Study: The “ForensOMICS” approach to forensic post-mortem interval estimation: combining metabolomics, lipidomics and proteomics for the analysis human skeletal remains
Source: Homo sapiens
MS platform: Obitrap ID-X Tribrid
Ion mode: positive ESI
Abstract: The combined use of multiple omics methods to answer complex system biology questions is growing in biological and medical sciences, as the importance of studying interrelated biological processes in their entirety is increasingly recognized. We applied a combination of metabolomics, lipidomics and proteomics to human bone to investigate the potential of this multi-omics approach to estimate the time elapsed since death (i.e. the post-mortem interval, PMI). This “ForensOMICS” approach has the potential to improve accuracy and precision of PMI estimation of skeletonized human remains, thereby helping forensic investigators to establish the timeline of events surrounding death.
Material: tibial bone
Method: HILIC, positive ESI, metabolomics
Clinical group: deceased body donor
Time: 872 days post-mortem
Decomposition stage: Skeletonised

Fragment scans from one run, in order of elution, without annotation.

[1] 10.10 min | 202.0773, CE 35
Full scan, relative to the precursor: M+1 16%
* 202.0772:100
* 191.1579:4
* 141.1032:4
* 117.0832:4
* 102.0909:7

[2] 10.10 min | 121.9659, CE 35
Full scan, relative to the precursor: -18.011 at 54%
* 94.0649:100
* 64.8855:82
* 63.0326:81
* 53.0672:80

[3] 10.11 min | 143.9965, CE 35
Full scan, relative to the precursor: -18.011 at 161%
* 120.8366:35
* 111.0871:38
* 98.0961:100
* 69.9790:40

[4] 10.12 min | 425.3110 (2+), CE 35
* 335.1797:15
* 288.9211:38
* 275.1013:14
* 268.1252:13
* 221.5132:12
* 220.9338:40
* 196.8342:13
* 173.8038:11
* 173.4603:100
* 168.4496:13
* 151.6309:10
* 151.0673:9
* 148.5669:9
* 130.8253:13
* 120.7626:9
* 113.1620:10
* 96.3207:9
* 90.9762:14

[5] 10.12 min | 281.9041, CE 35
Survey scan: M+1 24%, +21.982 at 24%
* 236.0711:59
* 234.2343:57
* 90.9764:100
* 66.9516:50

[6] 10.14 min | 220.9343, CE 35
* 201.5873:21
* 173.4576:65
* 90.9763:100
* 53.4409:18

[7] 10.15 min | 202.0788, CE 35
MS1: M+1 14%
* 202.0771:100
* 183.0213:3
* 179.9643:3
* 178.0372:3
* 93.0632:3
* 86.0597:4
* 83.1146:4
* 70.0208:4

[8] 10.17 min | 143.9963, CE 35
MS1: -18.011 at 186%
* 106.9463:66
* 82.8896:100
* 81.0700:66
* 71.0723:72

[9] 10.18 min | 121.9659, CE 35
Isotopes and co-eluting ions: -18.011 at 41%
* 105.0742:67
* 98.9051:72
* 94.0647:76
* 93.0568:100
* 68.9999:59
* 56.9666:62

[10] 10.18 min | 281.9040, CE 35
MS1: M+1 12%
* 260.7563:30
* 249.7542:24
* 233.1421:27
* 228.0560:26
* 226.1713:26
* 141.1363:25
* 90.9762:100
* 89.0739:22
* 59.9507:27

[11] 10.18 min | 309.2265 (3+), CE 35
* 902.5405:26
* 813.8058:26
* 522.4012:24
* 450.0011:26
* 313.1570:21
* 256.8857:22
* 250.8507:24
* 196.9462:19
* 183.0956:21
* 176.1065:21
* 174.0984:21
* 173.4622:100
* 163.0241:23
* 156.2706:25
* 156.0326:18
* 133.3015:19
* 132.9291:20
* 117.4497:25

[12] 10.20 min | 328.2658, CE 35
* 304.2296:21
* 160.9064:21
* 141.8799:18
* 117.0722:19
* 98.9837:94
* 93.0362:100
* 75.0257:23
* 73.0279:23
